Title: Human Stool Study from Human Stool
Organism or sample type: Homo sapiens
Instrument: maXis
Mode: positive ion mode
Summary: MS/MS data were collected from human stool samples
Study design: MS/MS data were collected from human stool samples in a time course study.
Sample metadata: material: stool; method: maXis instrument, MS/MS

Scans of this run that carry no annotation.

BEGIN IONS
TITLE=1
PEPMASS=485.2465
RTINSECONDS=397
102.056 45
113.049 19
124.068 16
133.072 100
134.086 20
137.049 21
144.078 16
146.077 20
159.100 17
177.094 56
180.084 20
181.078 15
184.055 37
205.074 15
225.125 15
231.142 17
247.137 15
271.173 18
315.144 16
359.168 15
428.282 17
481.239 15
END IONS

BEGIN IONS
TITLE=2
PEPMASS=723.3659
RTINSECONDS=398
102.058 55
113.049 11
117.079 11
124.068 62
131.056 18
133.072 100
134.075 14
137.054 17
144.061 27
146.079 32
155.084 26
160.026 11
166.072 14
168.088 31
175.078 12
177.094 81
180.083 15
188.081 17
221.117 21
249.098 11
265.139 13
613.260 11
END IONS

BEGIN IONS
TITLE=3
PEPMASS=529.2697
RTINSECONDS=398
102.058 70
124.068 39
131.055 9
133.073 100
134.076 12
138.021 11
139.039 8
144.065 10
146.078 29
152.044 13
155.082 16
166.072 8
168.090 13
174.055 11
177.093 58
178.097 11
190.101 11
196.065 11
218.074 10
219.097 9
221.116 12
525.239 9
END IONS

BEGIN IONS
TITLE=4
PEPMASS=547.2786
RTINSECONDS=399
102.057 70
111.061 11
113.053 12
124.069 38
133.072 100
134.076 19
144.063 14
146.080 47
152.049 12
166.071 14
168.089 14
174.056 13
175.076 12
177.093 60
178.093 12
180.084 16
221.117 14
299.152 12
300.152 13
393.161 11
420.186 10
422.197 14
END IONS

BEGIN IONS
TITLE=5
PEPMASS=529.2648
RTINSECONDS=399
102.057 66
111.059 8
117.080 7
124.067 56
131.057 10
133.071 100
134.075 13
144.061 11
146.078 32
147.022 8
152.042 9
155.082 16
159.083 9
166.069 7
168.088 10
174.052 8
177.093 63
178.098 9
180.082 7
196.063 7
221.110 6
233.042 8
END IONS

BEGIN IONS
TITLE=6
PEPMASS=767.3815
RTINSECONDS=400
102.056 47
117.079 13
124.066 39
133.070 100
144.060 35
146.076 47
155.080 18
166.071 26
168.089 16
175.075 14
177.092 72
178.097 12
180.081 26
188.083 18
210.092 10
221.115 23
243.118 11
331.137 9
368.147 36
369.148 11
393.166 10
437.195 10
END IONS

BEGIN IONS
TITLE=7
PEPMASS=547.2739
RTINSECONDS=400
102.056 56
124.067 40
133.071 100
134.073 11
138.017 8
144.060 13
146.077 35
147.021 6
152.042 10
155.082 15
166.072 11
168.087 12
174.053 8
177.092 58
180.082 9
182.035 8
188.088 13
196.064 14
393.166 7
420.182 8
421.189 8
481.210 7
END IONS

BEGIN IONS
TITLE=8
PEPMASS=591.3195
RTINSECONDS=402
102.061 65
111.066 8
113.050 7
117.084 9
124.072 42
133.077 100
134.081 8
144.067 12
146.082 26
155.087 11
166.077 7
168.095 12
177.100 44
178.102 7
180.089 32
221.121 13
277.077 6
301.130 11
303.149 8
344.151 8
345.157 7
470.234 13
END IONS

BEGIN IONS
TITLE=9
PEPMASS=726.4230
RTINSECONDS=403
102.066 48
113.056 8
117.088 10
124.078 43
131.066 11
133.084 100
134.086 8
144.073 22
146.091 24
155.096 13
166.087 23
168.103 17
177.107 54
180.098 21
188.099 15
190.114 9
210.107 9
221.134 15
232.124 10
254.139 7
309.140 24
310.145 7
END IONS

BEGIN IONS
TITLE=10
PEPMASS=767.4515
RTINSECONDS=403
102.066 29
124.079 26
131.066 9
133.083 100
144.074 31
146.089 23
151.053 9
155.095 9
166.088 25
168.102 16
175.091 10
177.108 64
180.098 14
188.099 24
190.112 11
199.118 13
221.133 21
232.122 13
265.162 10
331.161 9
368.182 9
595.337 11
END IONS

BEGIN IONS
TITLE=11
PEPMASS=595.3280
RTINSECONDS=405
102.063 48
124.075 47
131.061 15
133.080 94
144.071 16
146.087 18
155.092 13
159.091 12
166.082 22
168.101 16
175.087 13
177.105 37
180.094 100
301.143 19
303.157 33
344.160 12
345.165 43
346.170 13
470.247 61
471.249 23
593.309 15
595.322 39
END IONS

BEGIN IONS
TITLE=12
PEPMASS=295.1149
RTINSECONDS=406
91.049 3
93.066 2
103.048 13
104.051 3
107.043 100
108.047 12
121.058 98
122.060 11
131.040 3
133.057 4
145.056 8
147.071 27
148.074 4
149.050 22
169.053 2
171.070 9
173.049 18
187.065 9
188.070 4
277.102 3
295.114 4
END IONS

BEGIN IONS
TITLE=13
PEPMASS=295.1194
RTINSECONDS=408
91.051 3
93.067 3
103.049 13
104.054 3
107.045 91
108.048 7
115.051 4
121.059 100
122.063 13
133.058 5
145.059 8
147.073 31
147.101 2
148.077 4
149.053 23
150.055 3
171.072 13
173.050 15
175.067 3
187.066 7
188.075 3
295.121 3
END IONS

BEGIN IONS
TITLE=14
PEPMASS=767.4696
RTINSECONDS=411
102.068 75
124.080 32
133.086 100
144.077 44
146.092 54
155.101 21
166.090 30
168.109 22
175.094 23
177.113 70
178.115 15
180.102 57
188.104 27
190.124 27
199.125 21
206.081 25
210.122 27
221.135 19
272.128 16
331.169 15
569.320 15
595.364 17
END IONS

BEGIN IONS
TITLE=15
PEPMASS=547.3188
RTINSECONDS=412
102.064 4
124.078 3
133.083 4
177.107 3
255.144 40
256.146 6
257.154 2
271.139 3
362.214 5
422.236 100
423.239 29
424.244 4
547.319 16
END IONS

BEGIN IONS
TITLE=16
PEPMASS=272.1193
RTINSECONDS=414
115.050 48
116.054 6
127.050 3
135.040 46
136.043 6
137.080 6
143.045 42
144.047 3
159.038 10
160.042 2
171.038 26
172.044 3
173.053 14
174.059 3
201.048 100
202.051 16
272.118 14
END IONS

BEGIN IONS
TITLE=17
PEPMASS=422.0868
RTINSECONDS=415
124.034 10
130.061 25
135.113 8
166.081 39
167.084 9
180.095 15
187.142 6
192.069 6
207.083 18
236.116 6
255.138 7
258.025 21
258.081 6
259.027 6
286.017 100
287.019 17
288.013 29
289.017 10
295.134 87
296.135 30
318.042 20
320.040 6
END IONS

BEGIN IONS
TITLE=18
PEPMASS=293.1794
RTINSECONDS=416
91.051 13
105.071 13
107.049 100
109.106 15
119.081 13
121.061 64
133.061 14
133.103 12
137.055 16
147.074 45
149.055 31
151.106 12
166.084 14
173.055 16
187.068 18
188.079 15
220.087 11
221.104 18
222.111 12
235.118 17
280.115 20
290.052 11
END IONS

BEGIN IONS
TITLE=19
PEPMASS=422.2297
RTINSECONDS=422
108.077 6
126.086 3
130.061 100
131.064 10
150.086 4
168.095 37
169.098 5
180.095 28
181.099 4
275.164 3
293.175 7
295.133 3
END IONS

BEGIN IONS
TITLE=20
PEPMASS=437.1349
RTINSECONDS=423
140.045 2
153.065 10
163.050 2
178.071 11
179.073 4
180.075 35
181.077 5
190.058 29
191.064 11
192.062 8
203.051 3
205.067 4
206.076 18
207.085 100
208.088 15
235.090 33
236.092 5
END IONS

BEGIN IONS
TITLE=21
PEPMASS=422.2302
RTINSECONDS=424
108.077 6
130.061 100
131.064 9
150.087 6
168.095 39
169.098 5
180.095 37
181.098 5
207.086 4
233.157 3
275.167 3
293.176 9
294.177 3
295.133 7
END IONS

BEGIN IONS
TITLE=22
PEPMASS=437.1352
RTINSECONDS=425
153.065 8
154.066 3
163.048 3
178.072 15
179.075 4
180.075 37
181.076 6
185.040 4
190.059 32
191.064 10
192.063 11
203.050 4
205.069 4
206.077 22
207.085 100
208.088 19
235.089 27
236.093 4
END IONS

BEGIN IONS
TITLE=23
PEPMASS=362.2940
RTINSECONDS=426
91.051 23
113.983 4
133.095 4
134.027 4
145.092 5
157.095 5
159.112 4
163.028 6
183.106 6
194.898 4
201.048 4
213.070 4
213.138 4
222.741 6
231.106 6
270.234 91
271.120 4
271.236 22
295.070 4
319.188 4
345.222 7
362.294 100
END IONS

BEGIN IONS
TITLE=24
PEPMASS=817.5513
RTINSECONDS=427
213.155 2
245.143 3
319.227 2
337.239 4
355.250 100
356.252 30
357.256 4
373.259 54
374.262 15
375.266 2
391.268 3
END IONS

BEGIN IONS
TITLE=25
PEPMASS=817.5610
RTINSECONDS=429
102.063 3
108.972 2
144.073 2
159.116 3
168.099 3
177.108 3
180.097 10
181.100 2
199.105 2
199.141 2
213.156 4
245.146 3
319.234 2
337.240 7
338.249 4
355.252 100
356.256 26
357.258 4
373.263 53
374.267 16
375.270 4
525.261 2
END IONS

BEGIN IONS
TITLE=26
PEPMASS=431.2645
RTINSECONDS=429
109.098 8
123.107 8
133.098 15
135.109 8
137.058 9
145.099 9
149.132 9
159.111 8
161.126 8
165.082 8
175.140 9
182.106 8
187.111 10
199.140 8
229.150 9
253.191 9
255.203 14
267.126 8
341.238 7
355.239 11
415.315 8
431.264 100
END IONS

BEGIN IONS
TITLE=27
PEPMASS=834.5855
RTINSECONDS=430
124.074 11
133.080 30
144.072 9
155.064 12
166.080 13
168.096 8
177.103 10
180.095 18
210.112 11
293.175 22
355.252 100
356.256 23
357.251 8
371.196 9
373.262 80
374.267 22
391.273 18
426.305 25
427.321 8
431.260 10
543.264 9
817.576 7
END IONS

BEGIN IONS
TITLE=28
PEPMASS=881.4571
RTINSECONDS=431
124.077 6
133.081 7
155.064 8
155.095 6
168.092 6
177.105 7
180.095 19
191.082 6
199.087 7
293.179 6
355.250 8
373.260 8
464.201 100
464.273 8
465.201 23
466.207 8
474.233 7
589.281 50
590.284 22
591.281 8
756.380 7
881.461 36
END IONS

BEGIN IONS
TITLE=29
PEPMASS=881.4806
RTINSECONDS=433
95.050 10
133.063 8
146.092 9
155.067 22
168.106 12
175.095 9
177.112 12
180.100 15
181.106 9
297.122 12
355.255 9
357.152 9
464.215 100
465.220 29
466.224 11
467.248 8
473.326 8
589.300 49
590.304 23
591.301 10
697.301 8
881.475 26
END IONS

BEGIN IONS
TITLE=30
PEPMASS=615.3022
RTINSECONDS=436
102.067 56
124.081 18
133.087 62
134.092 23
146.094 24
149.062 21
155.098 19
177.114 40
180.101 100
181.114 21
188.107 28
199.098 20
202.082 24
279.137 18
311.138 32
313.150 22
324.154 19
342.163 51
357.154 27
490.226 90
491.228 30
492.237 26
END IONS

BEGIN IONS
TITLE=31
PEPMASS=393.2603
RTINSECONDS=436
105.069 52
110.103 39
119.090 47
123.045 38
125.067 35
131.086 35
133.126 44
145.097 60
155.069 55
159.079 38
159.124 42
161.129 54
201.170 40
213.161 52
216.071 34
225.123 46
333.237 51
346.178 38
350.178 36
355.262 100
356.268 52
393.261 70
END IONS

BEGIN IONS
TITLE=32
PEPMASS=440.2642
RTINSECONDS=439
110.067 13
121.070 13
126.096 17
133.103 14
136.115 42
137.117 14
152.073 21
153.079 13
159.125 18
171.121 13
175.127 15
175.147 15
180.096 13
190.072 20
207.099 32
208.099 15
227.157 20
255.162 18
269.169 20
287.181 100
288.190 30
315.180 94
END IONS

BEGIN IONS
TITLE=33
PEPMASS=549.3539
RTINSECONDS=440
102.069 3
124.079 6
126.094 4
132.083 7
134.099 16
135.101 2
138.091 2
150.094 5
152.065 3
180.104 100
181.107 15
222.056 3
245.170 3
255.154 5
257.169 33
258.172 9
295.153 3
299.175 4
300.184 6
510.106 3
511.094 2
547.359 5
END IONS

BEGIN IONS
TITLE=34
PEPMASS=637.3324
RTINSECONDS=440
102.071 3
124.084 8
133.086 11
136.116 3
144.080 3
146.093 3
148.077 4
155.099 4
168.105 3
177.117 5
180.105 25
181.111 4
188.109 3
195.139 3
293.189 3
306.153 3
315.173 5
327.172 3
335.277 3
345.150 100
346.153 21
347.155 3
END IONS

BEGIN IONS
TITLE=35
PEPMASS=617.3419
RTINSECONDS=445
146.060 10
148.076 14
168.104 7
177.115 7
180.103 28
188.068 7
190.082 4
191.146 4
202.087 82
203.090 6
281.169 11
313.157 100
314.159 20
315.172 50
316.173 7
325.157 60
326.160 11
327.175 15
329.111 5
492.250 7
493.270 4
617.341 33
END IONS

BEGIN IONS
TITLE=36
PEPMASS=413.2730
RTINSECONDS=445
105.065 7
107.090 10
119.087 8
133.102 20
135.120 8
145.102 16
149.132 9
159.119 12
161.135 8
175.152 8
177.089 7
179.090 8
180.119 9
195.146 7
200.156 8
227.139 8
241.203 8
254.215 8
355.259 7
376.199 9
411.277 9
413.270 100
END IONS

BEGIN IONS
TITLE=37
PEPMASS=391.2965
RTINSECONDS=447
119.087 23
133.105 18
145.105 28
147.121 42
159.120 31
161.138 35
175.153 18
187.154 17
199.153 27
201.167 32
213.170 29
215.185 100
216.188 25
225.169 18
247.178 17
261.193 22
309.267 50
327.276 64
337.261 31
355.270 48
356.272 21
373.283 30
END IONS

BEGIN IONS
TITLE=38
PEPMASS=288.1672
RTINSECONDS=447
109.108 2
117.072 3
131.054 2
135.048 100
136.052 11
137.057 2
138.096 26
138.137 2
139.100 2
145.071 3
152.114 4
153.117 6
161.070 5
173.066 4
288.168 30
END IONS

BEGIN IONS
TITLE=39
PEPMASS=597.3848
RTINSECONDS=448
126.094 5
180.109 100
181.110 28
182.112 2
303.178 4
305.195 18
306.198 3
END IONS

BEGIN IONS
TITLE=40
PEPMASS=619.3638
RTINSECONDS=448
148.077 15
180.106 13
181.110 3
202.089 72
203.092 9
283.184 2
313.160 5
315.176 100
316.179 20
317.182 3
325.158 3
327.176 27
328.178 6
349.154 2
367.163 2
619.364 20
END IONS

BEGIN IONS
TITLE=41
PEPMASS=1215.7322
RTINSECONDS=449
202.089 7
313.161 3
315.176 41
316.179 11
327.177 25
328.178 5
617.347 9
618.352 5
619.364 100
620.368 40
621.368 9
END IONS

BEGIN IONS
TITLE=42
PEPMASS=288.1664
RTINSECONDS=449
97.034 4
103.059 5
111.071 4
112.073 4
120.082 5
131.053 4
135.047 100
136.047 10
136.077 4
138.095 27
139.096 7
140.107 4
145.112 4
147.116 4
152.111 4
153.117 7
161.062 5
162.068 5
203.077 8
209.101 4
249.134 4
288.167 34
END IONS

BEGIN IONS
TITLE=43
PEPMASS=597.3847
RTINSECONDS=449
126.094 5
138.095 2
180.109 100
181.110 28
182.111 2
303.177 3
305.194 17
306.196 3
END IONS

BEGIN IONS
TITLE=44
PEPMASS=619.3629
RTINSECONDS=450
148.076 15
180.106 14
202.088 60
203.091 8
283.181 2
313.160 4
315.175 100
316.177 18
317.180 2
325.160 3
327.175 27
328.178 7
367.163 2
619.360 17
END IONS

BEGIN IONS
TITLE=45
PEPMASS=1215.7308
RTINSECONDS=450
155.074 5
202.088 9
313.161 2
315.175 42
316.179 7
327.175 21
328.178 3
617.347 10
618.345 4
619.363 100
620.365 44
621.366 10
637.360 2
END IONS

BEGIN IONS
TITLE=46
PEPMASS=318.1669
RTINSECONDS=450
107.050 14
119.087 15
120.088 15
121.096 24
123.043 9
132.067 12
134.103 17
136.084 9
138.096 29
162.094 16
163.111 13
171.127 21
177.108 9
180.106 100
181.109 16
204.043 12
206.052 40
207.054 15
222.046 10
224.065 16
242.079 25
316.089 9
END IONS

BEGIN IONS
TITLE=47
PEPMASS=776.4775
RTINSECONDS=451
120.087 2
155.076 4
180.105 100
181.109 17
303.175 6
304.180 3
305.192 13
359.204 22
360.210 7
484.292 71
485.294 29
486.304 4
END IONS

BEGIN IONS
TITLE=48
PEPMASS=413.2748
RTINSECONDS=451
109.104 3
119.087 3
131.088 3
135.085 3
147.120 4
159.123 4
163.121 3
168.102 3
189.138 3
211.151 3
213.175 3
215.181 4
253.201 3
255.215 7
269.188 3
270.127 3
273.238 3
355.253 3
394.304 3
396.347 3
398.349 4
413.276 100
END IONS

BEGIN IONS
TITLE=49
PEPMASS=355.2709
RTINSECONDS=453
105.073 64
107.088 58
109.103 64
119.088 49
121.103 42
133.102 38
135.120 100
145.101 43
147.121 68
149.133 38
159.120 73
161.136 75
175.153 73
189.165 59
195.139 39
201.170 64
211.149 39
215.183 49
229.191 38
247.171 70
275.214 52
339.278 38
END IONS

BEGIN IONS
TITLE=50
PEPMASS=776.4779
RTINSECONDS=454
102.068 3
126.092 4
141.063 2
146.096 3
155.074 5
166.088 4
177.109 3
180.105 100
181.108 13
303.178 5
305.191 15
306.197 3
355.266 2
359.204 28
360.204 3
373.288 2
389.229 3
389.280 3
413.281 2
484.290 87
485.297 29
486.298 4
END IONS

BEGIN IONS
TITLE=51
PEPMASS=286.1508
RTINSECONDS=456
115.057 25
116.059 3
131.053 2
135.047 31
136.051 3
143.052 25
151.102 4
159.047 7
171.048 23
172.051 2
173.063 10
201.059 100
202.062 15
203.066 2
286.151 14
END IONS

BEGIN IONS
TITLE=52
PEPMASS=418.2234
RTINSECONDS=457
105.073 14
109.105 14
121.103 13
130.068 100
135.121 14
147.120 13
161.135 19
171.114 13
175.149 17
180.107 12
187.153 12
190.161 13
229.140 29
229.198 14
255.216 26
256.218 13
273.234 15
289.161 53
290.165 17
295.147 13
301.160 23
416.366 36
END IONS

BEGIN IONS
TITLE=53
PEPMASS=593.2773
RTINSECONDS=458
126.093 2
180.106 77
181.109 3
303.178 6
305.193 4
308.133 100
309.136 23
310.140 5
326.144 11
327.147 4
345.195 3
470.275 4
END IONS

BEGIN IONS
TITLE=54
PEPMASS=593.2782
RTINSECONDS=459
126.092 3
180.106 71
181.111 3
303.178 6
305.192 4
308.133 100
309.136 22
310.140 3
326.145 13
327.151 3
345.187 3
470.273 4
END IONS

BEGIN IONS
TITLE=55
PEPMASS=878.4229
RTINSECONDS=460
308.134 100
309.137 19
310.140 4
326.145 14
327.146 3
593.273 3
END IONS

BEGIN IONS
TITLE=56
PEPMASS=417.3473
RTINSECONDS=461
105.075 40
109.104 41
130.068 95
133.104 42
135.119 39
145.103 34
147.119 47
151.118 33
159.121 58
161.137 100
169.106 40
199.153 49
211.155 81
251.187 43
253.201 37
255.216 58
283.241 33
289.158 50
301.160 49
357.287 39
381.323 57
399.340 50
END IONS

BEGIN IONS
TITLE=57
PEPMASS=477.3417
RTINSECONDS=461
95.063 6
95.085 7
107.088 8
109.104 9
121.103 9
131.086 8
141.069 100
142.070 9
149.101 9
151.078 17
159.118 6
177.099 7
180.112 8
185.132 7
191.110 8
207.129 8
225.126 7
299.198 7
417.320 25
418.327 10
459.347 7
477.342 61
END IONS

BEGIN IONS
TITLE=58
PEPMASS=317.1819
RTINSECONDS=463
95.089 11
105.073 17
109.105 12
119.088 22
133.068 76
133.104 12
134.075 49
135.082 15
151.077 11
151.112 11
161.063 29
162.071 44
163.076 11
169.108 10
171.119 11
175.117 19
179.073 100
180.078 15
219.106 14
220.109 11
315.095 19
317.180 59
END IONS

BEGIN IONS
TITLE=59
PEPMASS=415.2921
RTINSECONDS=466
95.088 18
107.088 21
119.088 20
133.105 13
135.120 19
145.104 14
147.119 23
149.134 18
159.119 16
161.135 32
175.151 15
189.170 15
201.168 18
215.183 20
221.161 17
247.175 14
261.190 27
321.263 17
339.278 14
357.287 100
358.292 39
415.289 26
END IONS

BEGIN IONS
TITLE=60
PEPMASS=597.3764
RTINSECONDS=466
126.093 5
180.106 100
181.109 13
201.059 2
303.177 13
304.182 6
305.192 7
306.195 2
308.129 2
309.133 4
345.193 5
385.182 2
387.196 2
470.277 7
471.283 2
595.362 6
597.368 2
END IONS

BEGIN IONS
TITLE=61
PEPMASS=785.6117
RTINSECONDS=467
135.120 7
147.119 4
149.136 3
161.135 4
175.153 3
195.141 2
201.168 2
215.185 2
221.159 2
229.199 3
243.216 2
247.173 3
261.189 3
321.265 3
339.275 18
340.278 5
355.271 2
357.287 100
358.290 26
359.292 4
373.281 2
375.297 9
END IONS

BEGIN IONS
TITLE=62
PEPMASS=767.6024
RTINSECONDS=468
147.120 6
155.070 5
161.138 7
175.152 5
180.102 7
215.186 7
217.195 5
223.168 5
229.162 5
247.173 7
286.145 6
305.197 4
339.277 24
340.282 7
355.273 5
356.267 4
357.190 5
357.286 100
358.290 35
358.337 5
373.281 7
375.295 10
END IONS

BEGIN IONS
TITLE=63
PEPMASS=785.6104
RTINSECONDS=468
121.102 2
135.121 3
161.135 4
175.151 3
209.154 2
215.186 3
221.159 3
229.198 2
235.176 4
243.216 4
247.177 3
261.188 3
321.261 4
339.274 17
340.277 5
355.267 4
357.288 100
358.288 26
359.291 5
373.283 4
375.298 8
376.299 2
END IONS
